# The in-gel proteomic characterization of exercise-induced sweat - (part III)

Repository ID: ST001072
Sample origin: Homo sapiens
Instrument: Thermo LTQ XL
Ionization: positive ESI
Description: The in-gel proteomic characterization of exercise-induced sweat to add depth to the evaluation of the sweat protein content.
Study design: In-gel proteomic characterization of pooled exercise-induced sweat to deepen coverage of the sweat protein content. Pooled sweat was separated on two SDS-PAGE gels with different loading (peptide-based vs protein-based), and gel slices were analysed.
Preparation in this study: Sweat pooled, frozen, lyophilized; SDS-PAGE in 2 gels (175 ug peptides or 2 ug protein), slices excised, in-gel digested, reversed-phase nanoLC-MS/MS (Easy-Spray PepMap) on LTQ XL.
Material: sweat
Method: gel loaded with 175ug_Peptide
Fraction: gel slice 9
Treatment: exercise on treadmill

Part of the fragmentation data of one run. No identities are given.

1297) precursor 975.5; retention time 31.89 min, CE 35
strong (>30%): 632.5 747.5 860.7 956.7 957.6
medium (5-30%): 390.3 512.1 625.2 911.7 938.9 939.8 953.2 955.4 958.5

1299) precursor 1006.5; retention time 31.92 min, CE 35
strong (>30%): 656.3 820.4 838.3
medium (5-30%): 389.3 488.2 670.3 674.4 688.4 725.2 743.4 856.4 874.4 988.4 989.4

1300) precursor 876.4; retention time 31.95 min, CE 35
strong (>30%): 858.4
medium (5-30%): 390.2 526.2 632.5 637.2 761.8 832.1 839.3 840.3 857.6
weak (<5%): 413.3 469.1 655.7 837.8

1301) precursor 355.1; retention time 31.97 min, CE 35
strong (>30%): 267.0 336.9
medium (5-30%): 284.8
weak (<5%): 339.0

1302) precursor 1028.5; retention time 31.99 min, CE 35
strong (>30%): 1011.5
medium (5-30%): 896.3 914.6 1010.0 1010.9
weak (<5%): 868.5 939.6 981.6 993.5

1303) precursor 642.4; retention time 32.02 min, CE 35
strong (>30%): 541.5 605.9 623.6 624.3 625.4
medium (5-30%): 513.4 524.5 528.0 547.9 549.0 582.9 595.9 621.9 632.9

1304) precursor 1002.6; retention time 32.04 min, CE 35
strong (>30%): 800.3 887.9 895.5 913.5 957.6 983.5 984.4
medium (5-30%): 584.1 764.2 782.3 796.5 885.3 981.6 985.3

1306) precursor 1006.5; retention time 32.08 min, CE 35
strong (>30%): 656.4 820.4 838.4
medium (5-30%): 389.2 488.4 557.1 670.4 674.4 688.4 725.4 856.4 874.5 988.3 989.4

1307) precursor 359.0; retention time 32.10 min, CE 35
strong (>30%): 341.0
medium (5-30%): 201.2 229.0 245.0 270.1 315.1 318.0 326.9 330.3 339.0 340.3 342.0
weak (<5%): 269.0 270.9

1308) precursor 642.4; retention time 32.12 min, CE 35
strong (>30%): 623.8 624.8 625.5
medium (5-30%): 453.0 513.4 524.4 527.8 541.5 548.0 595.7 597.9 605.5 606.2 621.8

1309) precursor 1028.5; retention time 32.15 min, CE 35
strong (>30%): 1011.6
medium (5-30%): 868.6 913.5 1010.0 1010.8
weak (<5%): 896.6 914.7 939.7 957.1 967.7 991.7 998.9 1007.7 1009.3

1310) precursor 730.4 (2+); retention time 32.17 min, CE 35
strong (>30%): 693.9 711.9 712.7
medium (5-30%): 584.3 615.4 616.1 617.0 683.9 692.1 700.1 710.0 711.2 876.5 1161.8

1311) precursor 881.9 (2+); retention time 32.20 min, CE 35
strong (>30%): 648.2 665.5 863.9 1098.6 1488.8
medium (5-30%): 639.5 666.5 745.0 862.0 863.1 1099.7 1375.6 1616.7 1618.0

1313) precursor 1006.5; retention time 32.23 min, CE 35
strong (>30%): 656.4 820.4 838.4
medium (5-30%): 389.3 488.2 670.4 688.3 725.4 743.3 803.3 856.4 874.2 988.2 989.2

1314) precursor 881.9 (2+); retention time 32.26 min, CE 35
strong (>30%): 648.0 665.4 744.9 767.8 845.6 854.7 862.9 863.8 1098.6
medium (5-30%): 766.8 861.2 1099.6 1375.8 1488.7

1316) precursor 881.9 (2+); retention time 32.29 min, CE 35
strong (>30%): 647.9 665.3 745.8 854.5 863.0 863.9 1098.6 1488.7
medium (5-30%): 767.1 768.0 860.9 1099.6 1375.6 1489.7

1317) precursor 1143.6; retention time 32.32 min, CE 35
strong (>30%): 756.2 782.5 853.5 1125.5
medium (5-30%): 395.2 494.2 565.3 654.3 707.7 926.4 1077.4 1107.1 1124.5 1126.4

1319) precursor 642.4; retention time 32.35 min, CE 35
strong (>30%): 541.4 623.9 625.0
medium (5-30%): 496.3 524.4 527.9 547.9 548.9 595.6 597.8 605.9 622.0 623.1 625.7

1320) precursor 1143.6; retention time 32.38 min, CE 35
strong (>30%): 565.6 853.6 1125.0
medium (5-30%): 395.4 494.3 636.3 685.6 756.0 782.1 782.8 1028.6 1108.2 1122.7 1125.8

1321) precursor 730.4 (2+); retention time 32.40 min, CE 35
strong (>30%): 615.9 693.9 711.9 713.0
medium (5-30%): 593.9 616.9 645.6 683.7 686.4 700.3 709.9 711.1 721.7 1046.7

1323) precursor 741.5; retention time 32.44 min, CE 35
strong (>30%): 626.8 670.5 704.9 723.0 724.3
medium (5-30%): 604.9 606.1 628.0 647.2 695.0 696.0 696.9 721.0 722.2

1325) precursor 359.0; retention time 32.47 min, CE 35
strong (>30%): 341.0
medium (5-30%): 315.1 317.9 339.0 340.2 358.9
weak (<5%): 229.0 245.1 269.1 270.0 271.1 317.3 323.3 342.1

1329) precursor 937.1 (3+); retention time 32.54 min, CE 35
strong (>30%): 865.4 875.0 883.0 897.9 903.6 907.1 918.3 919.1 924.6
medium (5-30%): 822.6 859.8 894.4 922.4 925.9

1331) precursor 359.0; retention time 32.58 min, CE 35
strong (>30%): 340.3 341.0
medium (5-30%): 229.1 269.2 315.0 330.3 339.1 342.0 358.9
weak (<5%): 245.0 270.0 317.7 322.8 331.1

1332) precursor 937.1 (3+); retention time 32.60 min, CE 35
strong (>30%): 861.0 883.1 889.4 890.9 900.8 903.8 916.5 918.6 919.3 921.2 922.4 925.2 1221.1
medium (5-30%): 897.3

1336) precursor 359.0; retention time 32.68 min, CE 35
strong (>30%): 340.3 341.0
medium (5-30%): 229.1 270.1 314.3 315.0 318.0 323.0 327.1 331.0 339.0 342.0
weak (<5%): 329.4 359.0

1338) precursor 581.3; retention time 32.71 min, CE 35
strong (>30%): 521.4 563.1
medium (5-30%): 303.2 424.4 425.4 445.0 467.1 486.9 487.9 520.8 537.0 545.0 562.4 564.1

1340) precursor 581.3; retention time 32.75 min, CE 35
strong (>30%): 521.3 563.1
medium (5-30%): 303.2 424.4 425.4 467.0 486.9 488.1 535.0 537.0 544.9 561.1 562.4 564.1

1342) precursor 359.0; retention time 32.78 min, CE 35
strong (>30%): 340.3 341.1
medium (5-30%): 269.1 270.1 315.1 323.0 331.3 339.0 342.0 358.9
weak (<5%): 229.2 264.9 327.0 329.9

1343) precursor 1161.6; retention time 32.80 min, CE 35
strong (>30%): 1143.4
medium (5-30%): 471.2 643.3 1025.0 1046.5 1057.5 1083.7 1118.5 1129.4 1131.8 1132.8 1137.4 1144.4 1145.3
